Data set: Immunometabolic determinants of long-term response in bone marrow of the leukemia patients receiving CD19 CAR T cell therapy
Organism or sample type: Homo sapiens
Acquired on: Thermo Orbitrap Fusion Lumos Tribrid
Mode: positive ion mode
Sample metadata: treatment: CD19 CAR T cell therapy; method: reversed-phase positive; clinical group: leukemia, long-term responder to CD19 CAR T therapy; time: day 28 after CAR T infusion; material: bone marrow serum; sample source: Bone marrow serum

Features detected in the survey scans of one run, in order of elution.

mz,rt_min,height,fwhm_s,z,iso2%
115.9640,7.69,6.5e5,6,-,-
167.0128,7.71,7.4e5,9,-,-
502.3590,7.72,8.0e5,5,-,-
139.9878,7.73,1.1e6,16,-,-
271.1725,7.74,1.5e6,22,-,-
546.3852,7.75,8.3e5,5,-,-
1486.4045,7.77,4.8e6,4,2,-
1487.0734,7.77,4.1e6,3,-,-
1104.1877,7.77,2.6e6,2,-,-
1487.4079,7.77,1.8e6,3,-,-
123.0804,7.77,1.1e6,19,-,-
1114.8056,7.78,4.7e6,3,-,-
178.2868,7.78,3.3e6,4,-,-
1486.2350,7.78,2.1e6,2,3,-
1280.4911,7.78,1.5e6,2,-,-
590.4114,7.78,7.8e5,3,-,-
363.2167,7.79,2.2e6,2,-,-
318.1914,7.79,1.2e6,7,-,-
1172.7292,7.81,5.0e6,2,-,-
1173.3016,7.81,4.8e6,2,-,-
1026.2644,7.81,3.8e6,2,-,-
1026.5141,7.81,3.8e6,2,-,-
1173.4432,7.81,2.6e6,2,-,-
1368.3576,7.81,2.3e6,2,-,-
269.1568,7.81,1.3e6,20,-,-
1172.5862,7.82,4.1e6,3,-,-
497.3434,7.82,1.7e6,11,-,-
1104.8142,7.83,4.0e6,6,-,-
1261.9302,7.83,3.8e6,4,-,-
883.8527,7.83,2.6e6,2,-,-
523.3589,7.83,1.3e6,10,-,-
981.5012,7.84,5.3e6,7,3,-
981.3905,7.84,4.3e6,6,3,-
1261.7867,7.84,3.0e6,4,-,-
883.7540,7.84,2.6e6,2,-,-
1267.4976,7.85,5.1e6,6,-,-
985.9444,7.85,5.0e6,5,3,-
1267.6428,7.86,5.0e6,5,-,-
1268.0733,7.86,4.1e6,2,-,-
1108.8069,7.86,3.8e6,4,-,-
